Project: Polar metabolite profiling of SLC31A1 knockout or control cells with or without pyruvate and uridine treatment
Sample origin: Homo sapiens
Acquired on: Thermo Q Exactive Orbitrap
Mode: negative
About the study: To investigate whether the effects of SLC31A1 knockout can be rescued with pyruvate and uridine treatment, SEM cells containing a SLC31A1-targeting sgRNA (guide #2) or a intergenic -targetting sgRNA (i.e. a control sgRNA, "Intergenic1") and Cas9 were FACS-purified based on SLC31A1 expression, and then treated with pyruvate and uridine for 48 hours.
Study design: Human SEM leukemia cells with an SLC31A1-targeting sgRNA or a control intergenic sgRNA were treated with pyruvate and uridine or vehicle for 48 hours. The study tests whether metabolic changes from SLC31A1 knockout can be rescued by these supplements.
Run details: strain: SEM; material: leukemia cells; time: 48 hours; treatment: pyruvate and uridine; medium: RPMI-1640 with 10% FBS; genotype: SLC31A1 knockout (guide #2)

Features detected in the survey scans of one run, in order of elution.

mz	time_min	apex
361.078	7.00	2.9e5
359.062	7.00	2.0e5
368.984	7.00	9.3e4
177.041	7.01	1.5e6
116.072	7.01	1.4e6
122.086	7.01	1.2e6
165.067	7.01	1.2e6
217.035	7.01	8.8e5
275.021	7.01	8.5e5
154.015	7.01	8.0e5
152.996	7.01	7.2e5
319.068	7.01	6.8e5
124.004	7.01	3.6e5
199.025	7.01	3.5e5
205.036	7.01	3.0e5
200.057	7.01	2.6e5
126.905	7.01	2.6e5
255.062	7.01	2.4e5
143.035	7.01	2.4e5
405.068	7.01	1.9e5
161.046	7.01	1.9e5
148.033	7.01	1.8e5
139.051	7.01	1.7e5
290.032	7.01	1.6e5
219.015	7.01	1.5e5
353.037	7.01	1.5e5
123.015	7.01	1.4e5
244.007	7.01	1.4e5
375.057	7.01	1.4e5
381.970	7.01	1.4e5
229.083	7.01	1.3e5
215.056	7.01	1.1e5
407.063	7.01	8.9e4
565.006	7.01	8.6e4
373.022	7.01	8.0e4
273.025	7.01	7.6e4
395.048	7.01	7.1e4
518.963	7.03	4.3e5
371.062	7.03	7.3e4
390.037	7.03	1.4e6
305.052	7.03	6.4e5
334.023	7.03	3.7e5
273.073	7.03	3.2e5
361.023	7.03	3.1e5
151.026	7.03	2.4e5
431.095	7.03	2.3e5
174.041	7.03	2.2e5
423.059	7.03	2.2e5
157.014	7.03	1.8e5
152.035	7.03	1.7e5
176.028	7.03	1.5e5
274.481	7.03	1.2e5
465.070	7.03	1.1e5
408.047	7.03	1.0e5
514.030	7.03	9.3e4
212.057	7.03	9.2e4
347.044	7.03	8.0e4
228.052	7.03	7.2e4
278.013	7.05	6.1e5
298.003	7.05	1.9e5
485.078	7.05	1.5e5
275.997	7.06	1.1e6
322.003	7.06	9.8e5
150.002	7.06	4.2e5
182.995	7.06	2.8e5
197.031	7.06	2.1e5
405.029	7.06	1.8e5
493.064	7.06	1.8e5
201.088	7.06	1.6e5
125.002	7.06	1.5e5
215.067	7.06	1.3e5
130.999	7.06	1.3e5
182.046	7.06	1.3e5
503.049	7.06	1.1e5
439.073	7.06	8.0e4
230.010	7.08	9.7e5
335.016	7.08	1.9e5
296.476	7.08	1.5e5
294.994	7.08	1.2e5
85.029	7.08	1.3e6
289.029	7.08	1.2e6
113.024	7.08	6.1e5
241.020	7.08	4.9e5
319.987	7.08	4.7e5
167.005	7.08	3.0e5
245.039	7.08	2.6e5
144.030	7.08	2.5e5
154.981	7.08	1.5e5
233.067	7.08	1.1e5
406.993	7.08	8.4e4
244.026	7.08	8.3e4
412.958	7.08	7.9e4
380.986	7.10	1.2e6
409.044	7.10	2.5e5
495.063	7.10	1.3e5
306.055	7.10	1.1e5
477.070	7.10	7.8e4
87.009	7.11	1.1e6
120.070	7.11	6.1e5
215.020	7.11	5.7e5
193.035	7.11	3.9e5
397.042	7.11	3.5e5
137.036	7.11	3.3e5
462.078	7.11	3.1e5
124.004	7.11	2.1e5
183.988	7.11	1.9e5
137.024	7.11	1.7e5
343.067	7.11	1.6e5
124.040	7.11	1.4e5
100.012	7.11	1.4e5
197.995	7.11	1.4e5
323.006	7.11	1.2e5
279.016	7.11	1.2e5
112.012	7.11	1.1e5
200.986	7.11	1.1e5
228.051	7.11	9.7e4
431.065	7.11	9.6e4
112.004	7.11	8.6e4
497.078	7.11	8.0e4
164.035	7.11	7.5e4
265.057	7.13	8.2e5
349.078	7.13	2.0e5
228.997	7.13	6.9e5
242.028	7.13	5.5e5
286.920	7.13	3.8e5
225.041	7.13	1.5e5
170.046	7.13	1.3e5
269.030	7.13	1.2e5
277.001	7.13	1.2e5
343.031	7.13	7.5e4
261.085	7.15	1.1e5
141.019	7.16	9.2e5
460.078	7.16	4.3e5
159.030	7.16	2.9e5
151.061	7.16	1.7e5
369.003	7.16	1.6e5
197.977	7.16	1.6e5
244.055	7.16	1.3e5
246.062	7.16	1.0e5
156.030	7.16	9.8e4
573.092	7.16	9.3e4
109.029	7.16	9.2e4
260.949	7.16	8.6e4
189.004	7.16	8.2e4
454.092	7.18	1.3e5
261.033	7.18	1.3e5
261.091	7.18	1.3e5
183.030	7.18	3.7e5
125.024	7.18	3.1e5
170.010	7.18	1.7e5
243.032	7.18	1.2e5
475.070	7.18	1.1e5
84.009	7.18	9.8e4
167.035	7.18	8.2e4
246.006	7.18	8.1e4
423.080	7.18	7.2e4
305.033	7.20	1.5e6
304.037	7.20	4.8e5
287.058	7.20	4.8e5
394.913	7.20	3.2e5
271.046	7.20	2.0e5
303.975	7.20	1.6e5
398.959	7.20	1.4e5
286.060	7.20	1.1e5
261.980	7.20	1.0e5
245.078	7.20	8.5e4
395.174	7.20	8.5e4
608.977	7.20	7.3e4
201.041	7.21	9.6e5
243.051	7.21	9.1e5
453.089	7.21	7.0e5
71.014	7.21	4.6e5
351.012	7.21	4.5e5
83.014	7.21	3.9e5
187.098	7.21	3.0e5
98.025	7.21	2.6e5
214.036	7.21	2.4e5
125.007	7.21	1.9e5
216.015	7.21	1.6e5
154.002	7.21	1.4e5
471.099	7.21	1.2e5
164.028	7.21	1.2e5
115.040	7.21	1.1e5
95.014	7.21	9.4e4
545.113	7.21	9.2e4
173.034	7.21	8.5e4
356.056	7.21	7.4e4
153.019	7.23	8.3e5
487.094	7.23	3.5e5
469.084	7.23	2.1e5
118.030	7.23	1.9e5
154.003	7.23	1.8e5
96.009	7.23	1.6e5
256.237	7.23	1.3e5
458.903	7.23	1.1e5
185.969	7.23	9.1e4
283.046	7.23	7.7e4
154.047	7.23	7.2e4
531.116	7.25	7.3e5
563.108	7.25	1.3e5
